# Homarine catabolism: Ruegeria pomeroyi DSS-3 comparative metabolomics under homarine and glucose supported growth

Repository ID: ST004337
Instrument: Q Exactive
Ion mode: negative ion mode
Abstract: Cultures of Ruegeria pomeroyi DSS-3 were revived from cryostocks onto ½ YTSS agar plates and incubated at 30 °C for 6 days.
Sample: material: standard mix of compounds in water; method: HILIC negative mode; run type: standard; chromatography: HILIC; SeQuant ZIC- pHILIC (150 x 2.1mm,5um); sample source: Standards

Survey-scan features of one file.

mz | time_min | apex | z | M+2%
238.948 | 14.78 | 3.7e4 | - | -
239.871 | 14.80 | 7.9e4 | - | -
61.017 | 14.81 | 2.9e5 | - | -
238.870 | 14.81 | 1.1e5 | - | -
237.871 | 14.81 | 9.3e4 | - | -
214.081 | 14.81 | 8.9e4 | - | -
242.873 | 14.81 | 6.2e4 | - | -
202.073 | 14.81 | 5.3e4 | - | -
172.062 | 14.81 | 4.0e4 | - | -
240.870 | 14.85 | 1.4e5 | - | -
61.002 | 14.88 | 1.2e5 | - | -
236.870 | 14.88 | 6.7e4 | - | -
638.031 | 14.90 | 6.3e4 | - | -
318.848 | 14.90 | 4.1e4 | - | -
318.511 | 14.90 | 3.9e4 | - | -
61.027 | 14.92 | 4.5e4 | - | -
107.037 | 14.93 | 3.9e4 | - | -
96.976 | 14.99 | 3.0e5 | - | -
233.924 | 14.99 | 4.3e4 | - | -
213.074 | 15.00 | 1.1e5 | - | -
141.000 | 15.02 | 7.5e4 | - | -
222.915 | 15.02 | 3.7e4 | - | -
65.997 | 15.05 | 2.4e5 | - | -
86.024 | 15.05 | 2.0e5 | - | -
111.019 | 15.05 | 1.3e5 | - | -
110.024 | 15.05 | 5.0e4 | - | -
84.019 | 15.05 | 4.7e4 | - | -
107.024 | 15.07 | 1.6e5 | - | -
175.062 | 15.07 | 1.3e5 | - | -
164.082 | 15.07 | 4.4e4 | - | -
162.892 | 15.07 | 3.8e4 | - | -
133.040 | 15.08 | 5.9e4 | - | -
135.055 | 15.08 | 4.8e4 | - | -
123.901 | 15.12 | 4.5e4 | - | -
107.037 | 15.12 | 4.1e4 | - | -
82.960 | 15.12 | 3.9e4 | - | -
139.050 | 15.14 | 6.6e4 | - | -
138.030 | 15.14 | 5.3e4 | - | -
120.019 | 15.14 | 4.1e4 | - | -
145.051 | 15.15 | 4.5e5 | 1 | -
65.013 | 15.15 | 3.8e5 | - | -
68.013 | 15.15 | 3.7e5 | - | -
92.024 | 15.15 | 3.1e5 | - | -
122.035 | 15.15 | 2.3e5 | - | -
66.008 | 15.15 | 1.8e5 | - | -
111.055 | 15.15 | 1.6e5 | - | -
125.034 | 15.15 | 1.1e5 | - | -
108.019 | 15.15 | 1.1e5 | - | -
137.035 | 15.15 | 1.0e5 | - | -
161.046 | 15.15 | 9.3e4 | - | -
93.008 | 15.15 | 9.2e4 | - | -
152.046 | 15.15 | 7.1e4 | - | -
134.071 | 15.15 | 7.1e4 | - | -
165.077 | 15.15 | 6.9e4 | - | -
67.029 | 15.15 | 6.6e4 | - | -
69.008 | 15.15 | 6.2e4 | - | -
119.024 | 15.15 | 6.1e4 | - | -
116.024 | 15.15 | 5.5e4 | - | -
191.093 | 15.15 | 5.4e4 | - | -
123.019 | 15.15 | 5.2e4 | - | -
135.067 | 15.15 | 4.8e4 | - | -
161.082 | 15.15 | 4.4e4 | - | -
204.089 | 15.15 | 4.2e4 | - | -
72.992 | 15.15 | 3.8e4 | - | -
119.060 | 15.15 | 3.7e4 | - | -
95.979 | 15.17 | 3.5e5 | - | -
120.056 | 15.19 | 2.6e5 | - | -
101.023 | 15.19 | 2.5e5 | - | -
61.017 | 15.19 | 2.1e5 | - | -
164.046 | 15.19 | 5.4e4 | - | -
140.045 | 15.19 | 5.3e4 | - | -
146.035 | 15.19 | 5.0e4 | - | -
89.013 | 15.19 | 5.0e4 | - | -
228.089 | 15.19 | 4.6e4 | - | -
216.089 | 15.19 | 4.4e4 | - | -
156.996 | 15.19 | 4.3e4 | - | -
150.030 | 15.19 | 4.0e4 | - | -
152.034 | 15.19 | 4.0e4 | - | -
85.039 | 15.20 | 5.7e4 | - | -
94.029 | 15.20 | 4.4e4 | - | -
61.037 | 15.20 | 3.8e4 | - | -
101.034 | 15.20 | 3.8e4 | - | -
61.027 | 15.22 | 4.4e4 | - | -
82.048 | 15.23 | 3.8e4 | - | -
80.964 | 15.29 | 4.5e5 | - | -
129.055 | 15.30 | 3.7e4 | - | -
61.017 | 15.32 | 2.6e5 | - | -
69.008 | 15.32 | 3.9e4 | - | -
61.004 | 15.33 | 5.7e4 | - | -
122.966 | 15.33 | 5.5e4 | - | -
246.930 | 15.35 | 6.2e4 | - | -
65.013 | 15.37 | 3.1e5 | - | -
136.051 | 15.37 | 2.8e5 | - | -
163.062 | 15.37 | 2.5e5 | - | -
131.035 | 15.37 | 2.2e5 | - | -
124.051 | 15.37 | 2.1e5 | - | -
157.051 | 15.37 | 1.9e5 | - | -
159.067 | 15.37 | 1.9e5 | - | -
107.043 | 15.37 | 1.8e5 | - | -
186.078 | 15.37 | 1.4e5 | - | -
121.040 | 15.37 | 1.3e5 | - | -
177.077 | 15.37 | 1.2e5 | - | -
93.008 | 15.37 | 1.1e5 | - | -
198.078 | 15.37 | 1.1e5 | - | -
189.077 | 15.37 | 1.0e5 | - | -
190.073 | 15.37 | 9.5e4 | - | -
149.046 | 15.37 | 9.4e4 | - | -
108.055 | 15.37 | 9.0e4 | - | -
173.082 | 15.37 | 8.6e4 | - | -
67.029 | 15.37 | 7.9e4 | - | -
123.019 | 15.37 | 6.1e4 | - | -
166.061 | 15.37 | 5.7e4 | - | -
146.035 | 15.37 | 5.6e4 | - | -
183.067 | 15.37 | 5.3e4 | - | -
112.039 | 15.37 | 4.9e4 | - | -
184.062 | 15.37 | 4.6e4 | - | -
201.077 | 15.38 | 5.1e4 | - | -
150.937 | 15.38 | 3.7e4 | - | -
95.979 | 15.40 | 4.0e5 | - | -
222.915 | 15.42 | 4.2e4 | - | -
72.992 | 15.43 | 3.7e4 | - | -
164.082 | 15.45 | 4.6e4 | - | -
157.051 | 15.47 | 1.6e5 | - | -
216.089 | 15.47 | 6.9e4 | - | -
173.046 | 15.47 | 6.7e4 | - | -
165.077 | 15.47 | 5.0e4 | - | -
238.948 | 15.47 | 4.6e4 | - | -
119.060 | 15.47 | 4.4e4 | - | -
89.013 | 15.47 | 4.3e4 | - | -
110.024 | 15.47 | 3.9e4 | - | -
174.066 | 15.47 | 3.7e4 | - | -
293.176 | 15.48 | 7.7e4 | - | -
136.939 | 15.48 | 7.0e4 | - | -
192.911 | 15.48 | 4.1e4 | - | -
144.974 | 15.48 | 4.1e4 | - | -
101.023 | 15.50 | 2.2e5 | - | -
161.082 | 15.50 | 4.1e4 | - | -
82.960 | 15.50 | 4.0e4 | - | -
61.026 | 15.52 | 3.9e4 | - | -
75.008 | 15.53 | 4.0e5 | - | -
156.996 | 15.53 | 4.8e4 | - | -
112.984 | 15.55 | 2.1e5 | - | -
194.939 | 15.55 | 6.5e4 | - | -
134.071 | 15.55 | 5.3e4 | - | -
122.035 | 15.58 | 1.8e5 | - | -
117.928 | 15.58 | 1.5e5 | - | -
99.924 | 15.58 | 9.6e4 | - | -
105.935 | 15.58 | 8.3e4 | - | -
228.069 | 15.58 | 5.8e4 | - | -
140.045 | 15.58 | 5.6e4 | - | -
135.055 | 15.58 | 4.9e4 | - | -
118.926 | 15.58 | 4.7e4 | - | -
214.081 | 15.60 | 1.1e5 | - | -
127.050 | 15.60 | 5.1e4 | - | -
103.039 | 15.60 | 4.7e4 | - | -
188.954 | 15.60 | 4.4e4 | - | -
95.979 | 15.62 | 4.0e5 | - | -
195.905 | 15.62 | 1.1e5 | - | -
78.958 | 15.62 | 3.8e4 | - | -
221.154 | 15.63 | 3.9e4 | - | -
66.008 | 15.66 | 1.6e5 | - | -
134.960 | 15.66 | 7.3e4 | - | -
164.082 | 15.66 | 4.7e4 | - | -
112.039 | 15.66 | 4.4e4 | - | -
139.050 | 15.66 | 4.1e4 | - | -
543.953 | 15.68 | 1.1e5 | - | -
69.008 | 15.68 | 6.6e4 | - | -
114.933 | 15.68 | 6.4e4 | - | -
133.059 | 15.68 | 5.3e4 | - | -
61.026 | 15.68 | 4.7e4 | - | -
201.078 | 15.68 | 4.5e4 | - | -
61.115 | 15.70 | 1.7e5 | - | -
235.121 | 15.70 | 4.6e4 | - | -
61.004 | 15.71 | 5.3e4 | - | -
272.883 | 15.73 | 8.6e4 | - | -
102.987 | 15.73 | 3.7e4 | - | -
122.966 | 15.78 | 6.5e4 | - | -
61.036 | 15.79 | 5.3e4 | - | -
171.138 | 15.79 | 5.2e4 | - | -
61.017 | 15.81 | 3.0e5 | - | -
84.989 | 15.83 | 4.2e4 | - | -
150.937 | 15.84 | 4.1e4 | - | -
61.017 | 15.86 | 3.4e5 | - | -
222.915 | 15.86 | 5.0e4 | - | -
82.960 | 15.86 | 3.8e4 | - | -
116.958 | 15.88 | 4.2e4 | - | -
188.939 | 15.89 | 3.8e4 | - | -
81.045 | 15.92 | 4.6e5 | - | -
69.008 | 15.94 | 5.2e4 | - | -
108.038 | 15.94 | 4.5e4 | - | -
173.082 | 15.94 | 4.3e4 | - | -
116.024 | 15.97 | 5.0e4 | - | -
115.006 | 15.97 | 4.2e4 | - | -
61.016 | 15.99 | 2.2e5 | - | -
190.073 | 15.99 | 6.8e4 | - | -
61.017 | 16.01 | 2.1e5 | - | -
162.959 | 16.01 | 6.9e4 | - | -
75.008 | 16.05 | 3.6e5 | - | -
156.939 | 16.05 | 3.8e4 | - | -
61.001 | 16.07 | 2.6e5 | - | -
